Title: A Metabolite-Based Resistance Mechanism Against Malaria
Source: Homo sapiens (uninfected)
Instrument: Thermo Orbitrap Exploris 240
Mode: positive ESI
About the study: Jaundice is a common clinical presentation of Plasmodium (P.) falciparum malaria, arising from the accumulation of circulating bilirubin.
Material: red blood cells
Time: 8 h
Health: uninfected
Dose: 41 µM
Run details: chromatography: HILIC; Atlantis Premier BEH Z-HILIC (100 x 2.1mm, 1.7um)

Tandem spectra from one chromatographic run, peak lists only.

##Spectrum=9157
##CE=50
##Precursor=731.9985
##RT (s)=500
       m/z  Rel. Int.
=====================
   257.471        837
   221.330        856
   186.980        869
   155.895        866
   114.555       1000
   106.106        890
    87.542        950

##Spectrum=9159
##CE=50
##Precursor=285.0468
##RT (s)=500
       m/z  Rel. Int.
=====================
   248.220       1000
    95.150        829
    92.891        819
    57.344        972
    53.389        860

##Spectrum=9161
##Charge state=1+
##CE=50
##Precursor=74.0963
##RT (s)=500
       m/z  Rel. Int.
=====================
    74.096       1000
    46.065        102

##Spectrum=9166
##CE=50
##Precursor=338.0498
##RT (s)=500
       m/z  Rel. Int.
=====================
    54.147       1000

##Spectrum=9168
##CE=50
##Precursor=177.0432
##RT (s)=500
       m/z  Rel. Int.
=====================
   140.476       1000
   118.058        861
   105.191        785
   104.703        900
    81.723        748
    74.328        849
    57.427        793
    52.157        858
    50.165        795
    47.869        778
    44.762        723

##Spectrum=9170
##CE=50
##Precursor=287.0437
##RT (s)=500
       m/z  Rel. Int.
=====================
   180.081       1000
   169.691        482
    64.860        522

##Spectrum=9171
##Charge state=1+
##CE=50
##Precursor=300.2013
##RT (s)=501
       m/z  Rel. Int.
=====================
   202.011        786
    94.680       1000
    74.744        783
    61.901        735
    54.994        821

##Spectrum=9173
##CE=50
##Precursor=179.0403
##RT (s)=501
       m/z  Rel. Int.
=====================
   173.167        761
    66.903        848
    44.115       1000

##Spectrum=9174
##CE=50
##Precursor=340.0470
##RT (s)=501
       m/z  Rel. Int.
=====================
   314.243        992
   295.788        837
   163.287        895
    85.406        951
    79.157       1000
    62.889        931

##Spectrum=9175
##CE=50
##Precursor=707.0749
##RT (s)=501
       m/z  Rel. Int.
=====================
   551.640        918
   209.607        874
   145.535        908
   125.339       1000

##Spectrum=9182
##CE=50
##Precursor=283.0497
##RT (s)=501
       m/z  Rel. Int.
=====================
   188.350       1000
   149.094        812
    84.752        788
    81.831        764
    77.722        849
    63.528        809
    60.370        757
    50.564        860

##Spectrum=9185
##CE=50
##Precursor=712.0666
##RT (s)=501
       m/z  Rel. Int.
=====================
   149.821        937
   140.112        833
   103.501        873
    94.144       1000

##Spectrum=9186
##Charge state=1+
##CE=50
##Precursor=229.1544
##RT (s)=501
       m/z  Rel. Int.
=====================
   229.157       1000
   139.750        643
   121.629        561
   116.228        499
    94.410        565
    51.362        475

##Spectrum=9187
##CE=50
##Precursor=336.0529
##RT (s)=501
       m/z  Rel. Int.
=====================
   289.878       1000
    94.268        820
    61.121        792
    54.515        792

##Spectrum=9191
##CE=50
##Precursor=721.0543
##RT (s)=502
       m/z  Rel. Int.
=====================
   230.141        953
   137.000        997
    78.299       1000

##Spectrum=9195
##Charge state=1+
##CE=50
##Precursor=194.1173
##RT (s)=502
       m/z  Rel. Int.
=====================
   194.118        689
   135.044       1000
   107.050        284
    58.065        304

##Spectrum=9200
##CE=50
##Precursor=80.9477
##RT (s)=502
       m/z  Rel. Int.
=====================
    80.948       1000

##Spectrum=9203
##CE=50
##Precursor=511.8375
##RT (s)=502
       m/z  Rel. Int.
=====================
   337.058       1000
   307.586        822
   127.560        768
   104.454        694
    71.178        675

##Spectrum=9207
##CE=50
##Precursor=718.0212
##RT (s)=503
       m/z  Rel. Int.
=====================
   675.473        954
   312.034        825
   116.718       1000
   112.715        863

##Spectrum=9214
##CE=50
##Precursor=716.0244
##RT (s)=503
       m/z  Rel. Int.
=====================
   703.125       1000
   243.900        827
    93.967        879
    76.914        961

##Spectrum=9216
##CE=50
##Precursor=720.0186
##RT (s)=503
       m/z  Rel. Int.
=====================
   670.243        887
   422.755       1000
   144.152        812
    98.969        733

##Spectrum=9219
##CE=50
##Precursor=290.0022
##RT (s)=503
       m/z  Rel. Int.
=====================
   108.176        988
    67.467       1000

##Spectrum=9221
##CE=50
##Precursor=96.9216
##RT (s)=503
       m/z  Rel. Int.
=====================
    83.311       1000
    57.958        825
    55.224        902

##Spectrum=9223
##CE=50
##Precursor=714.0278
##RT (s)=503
       m/z  Rel. Int.
=====================
   519.651        871
   486.521        942
   239.454        865
   194.179        882
   176.423        831
   152.550        852
   108.837       1000
   102.527        813
    97.576        857
    78.213        972

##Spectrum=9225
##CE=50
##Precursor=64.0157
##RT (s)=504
       m/z  Rel. Int.
=====================
    64.016       1000
    52.637        136
    46.539        162

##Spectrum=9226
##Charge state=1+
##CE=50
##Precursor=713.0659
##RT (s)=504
       m/z  Rel. Int.
=====================
   119.044       1000
   101.311        906
    96.217        802
    91.438        931

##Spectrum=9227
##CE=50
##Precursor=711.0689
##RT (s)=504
       m/z  Rel. Int.
=====================
   492.230       1000
   288.943        938
   258.762        959
   228.855        993
    91.861        894

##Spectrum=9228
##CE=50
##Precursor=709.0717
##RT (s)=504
       m/z  Rel. Int.
=====================
   353.941        919
   330.413        832
   134.636        803
   130.021       1000
   126.352        986
    86.923        903

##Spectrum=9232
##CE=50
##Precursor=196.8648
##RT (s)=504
       m/z  Rel. Int.
=====================
   179.571         92
   166.338         88
   135.259         90
    87.524         87
    80.948       1000
    75.751         84
    68.398         95
    67.273         84
    66.368         88
    59.488         95

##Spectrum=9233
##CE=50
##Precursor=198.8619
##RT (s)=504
       m/z  Rel. Int.
=====================
   192.018        128
    82.945        587
    80.948       1000
    74.096        260

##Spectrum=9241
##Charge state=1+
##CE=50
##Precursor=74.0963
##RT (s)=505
       m/z  Rel. Int.
=====================
    74.096       1000
    46.065        111

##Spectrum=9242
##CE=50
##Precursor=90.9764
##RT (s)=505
       m/z  Rel. Int.
=====================
    90.977       1000
    75.543        473
    67.844        463
    61.863        445
    52.481        454
    47.473        441

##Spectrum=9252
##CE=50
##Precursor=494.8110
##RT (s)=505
       m/z  Rel. Int.
=====================
   274.842        564
   149.178        634
    82.945       1000
    55.991        578

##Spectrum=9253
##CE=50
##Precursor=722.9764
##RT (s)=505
       m/z  Rel. Int.
=====================
   675.808        449
   228.430        605
   179.201        416
    83.141        386
    80.948       1000

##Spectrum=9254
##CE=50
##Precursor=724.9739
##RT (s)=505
       m/z  Rel. Int.
=====================
   258.819        380
   181.073        372
    82.945        465
    80.948       1000

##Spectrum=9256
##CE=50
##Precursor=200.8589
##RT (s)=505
       m/z  Rel. Int.
=====================
    99.951        161
    82.945       1000
    80.948        540
    56.169        158
    51.486        151
    48.888        157

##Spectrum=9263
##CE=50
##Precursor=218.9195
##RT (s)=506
       m/z  Rel. Int.
=====================
    90.976        211
    82.945       1000
    80.948         29

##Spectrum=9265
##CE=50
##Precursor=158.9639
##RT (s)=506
       m/z  Rel. Int.
=====================
    90.977       1000
    86.029         44

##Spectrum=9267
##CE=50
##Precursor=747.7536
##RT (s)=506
       m/z  Rel. Int.
=====================
   558.409        894
   370.640        968
   105.105        762
    95.290       1000
    92.547        822

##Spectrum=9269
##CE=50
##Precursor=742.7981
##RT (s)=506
       m/z  Rel. Int.
=====================
   355.124        849
   139.114        677
   102.721        667
    80.948       1000

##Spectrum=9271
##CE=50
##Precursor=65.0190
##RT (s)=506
       m/z  Rel. Int.
=====================
    60.426        953
    46.823       1000
    40.935        929

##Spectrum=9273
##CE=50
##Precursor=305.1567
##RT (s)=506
       m/z  Rel. Int.
=====================
   305.158        419
   213.239        187
    92.058        544
    91.054       1000
    58.065        218

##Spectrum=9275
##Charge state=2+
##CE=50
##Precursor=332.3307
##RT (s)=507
       m/z  Rel. Int.
=====================
   332.331       1000
   240.269        254
    91.054        874
    80.948         87

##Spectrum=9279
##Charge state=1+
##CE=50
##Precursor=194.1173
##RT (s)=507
       m/z  Rel. Int.
=====================
   194.118        566
   135.044       1000
   107.049        229
    82.967         86
    58.065        287

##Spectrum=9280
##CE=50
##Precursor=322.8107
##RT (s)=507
       m/z  Rel. Int.
=====================
   179.467         70
   119.626         64
    80.948       1000

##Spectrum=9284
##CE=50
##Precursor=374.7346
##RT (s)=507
       m/z  Rel. Int.
=====================
   355.748        304
    95.224        397
    82.945        733
    80.948       1000
    61.568        352
    60.718        364

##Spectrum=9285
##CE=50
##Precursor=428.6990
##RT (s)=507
       m/z  Rel. Int.
=====================
   393.238        286
   198.875        288
    80.948       1000
    80.037        295

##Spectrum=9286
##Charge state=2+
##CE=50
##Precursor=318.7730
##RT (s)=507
       m/z  Rel. Int.
=====================
   377.030        707
   359.573        796
   224.228        710
    82.945       1000

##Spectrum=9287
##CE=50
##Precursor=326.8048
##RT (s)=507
       m/z  Rel. Int.
=====================
   254.530        237
   180.655        207
   158.456        239
    82.945       1000
    80.948        907
    67.871        200

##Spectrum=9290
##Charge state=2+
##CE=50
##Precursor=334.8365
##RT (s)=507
       m/z  Rel. Int.
=====================
   278.263         97
   277.147         92
   140.329         95
   123.203        120
    90.977        170
    82.945        601
    82.553         91
    80.948       1000

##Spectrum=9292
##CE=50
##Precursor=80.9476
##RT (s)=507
       m/z  Rel. Int.
=====================
    80.948       1000
    44.972          7

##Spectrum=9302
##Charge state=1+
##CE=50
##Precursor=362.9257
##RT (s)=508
       m/z  Rel. Int.
=====================
   158.964        261
    90.976       1000

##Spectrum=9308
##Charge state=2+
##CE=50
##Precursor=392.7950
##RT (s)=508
       m/z  Rel. Int.
=====================
   220.003        290
   121.484        231
    84.648        241
    82.945       1000

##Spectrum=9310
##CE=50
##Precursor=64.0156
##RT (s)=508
       m/z  Rel. Int.
=====================
    64.016       1000
    63.555         69

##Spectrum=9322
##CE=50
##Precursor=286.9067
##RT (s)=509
       m/z  Rel. Int.
=====================
   185.990        104
   159.617        103
   148.229        126
    90.977        417
    82.945       1000

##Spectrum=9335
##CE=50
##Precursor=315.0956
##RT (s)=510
       m/z  Rel. Int.
=====================
   218.213        916
   114.474        822
   101.900        910
    94.097       1000
    87.607        875
    86.676        916
    53.186        872

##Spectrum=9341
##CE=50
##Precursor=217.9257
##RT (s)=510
       m/z  Rel. Int.
=====================
   121.469        169
    80.948       1000
    66.487        169
    61.846        165
    61.409        167

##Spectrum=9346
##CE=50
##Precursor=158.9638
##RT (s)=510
       m/z  Rel. Int.
=====================
    90.977       1000

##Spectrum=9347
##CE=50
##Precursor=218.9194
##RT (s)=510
       m/z  Rel. Int.
=====================
    90.977        197
    82.945       1000

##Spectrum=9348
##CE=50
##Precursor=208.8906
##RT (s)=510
       m/z  Rel. Int.
=====================
   136.238        166
    82.945       1000
    80.948        855
    74.079        271
    73.621        186
    53.237        209

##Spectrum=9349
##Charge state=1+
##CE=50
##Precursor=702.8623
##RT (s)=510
       m/z  Rel. Int.
=====================
   226.951        895
   158.964        374
   118.961         38
    90.976       1000

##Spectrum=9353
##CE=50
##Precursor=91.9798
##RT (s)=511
       m/z  Rel. Int.
=====================
    66.997        879
    54.411       1000

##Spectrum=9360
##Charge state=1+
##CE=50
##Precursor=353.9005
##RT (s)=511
       m/z  Rel. Int.
=====================
   342.499        484
   218.247        427
   195.904        610
    80.948       1000
    50.868        455

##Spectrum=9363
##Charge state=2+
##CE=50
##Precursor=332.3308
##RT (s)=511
       m/z  Rel. Int.
=====================
   332.331        872
   240.268        303
    91.054       1000

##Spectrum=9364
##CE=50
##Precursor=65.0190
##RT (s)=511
       m/z  Rel. Int.
=====================
    58.855        894
    44.125       1000
    41.598        863

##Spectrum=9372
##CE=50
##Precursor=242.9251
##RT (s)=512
       m/z  Rel. Int.
=====================
   238.052        669
   228.427       1000
   173.362        703
    86.227        577
    81.523        563
    64.696        566
    53.569        550

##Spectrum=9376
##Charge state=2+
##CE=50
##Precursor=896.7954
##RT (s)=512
       m/z  Rel. Int.
=====================
  1791.172        131
   420.885        243
   352.897        365
   248.394        134
   226.952       1000
   216.923        597
   158.964        635

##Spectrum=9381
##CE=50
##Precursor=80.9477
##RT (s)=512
       m/z  Rel. Int.
=====================
    80.948       1000
    55.441         32

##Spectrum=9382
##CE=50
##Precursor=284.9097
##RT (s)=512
       m/z  Rel. Int.
=====================
   161.293        125
   133.024        168
    90.977        420
    80.948       1000

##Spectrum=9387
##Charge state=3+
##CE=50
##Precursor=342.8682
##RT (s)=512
       m/z  Rel. Int.
=====================
   803.467        863
   396.599       1000
   393.757        970
   339.815        946
   313.115        815
   145.803        799
   141.746        933

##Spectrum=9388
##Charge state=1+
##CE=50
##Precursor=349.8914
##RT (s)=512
       m/z  Rel. Int.
=====================
   131.493        533
   107.279        570
    94.228        637
    90.977       1000
    90.658        534
    63.066        459

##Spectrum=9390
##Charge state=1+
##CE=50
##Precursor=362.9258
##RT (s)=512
       m/z  Rel. Int.
=====================
   266.457        594
   179.442        567
   118.332        601
   110.223        543
    92.980        561
    90.977       1000
    85.766        598
    83.468        545
    60.575        533
    53.230        502

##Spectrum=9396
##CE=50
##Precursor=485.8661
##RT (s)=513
       m/z  Rel. Int.
=====================
   197.681        872
   129.667       1000
    62.599        780

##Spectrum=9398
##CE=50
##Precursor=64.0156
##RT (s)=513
       m/z  Rel. Int.
=====================
    64.016       1000
    54.718         77
    47.523         74
    43.186         81
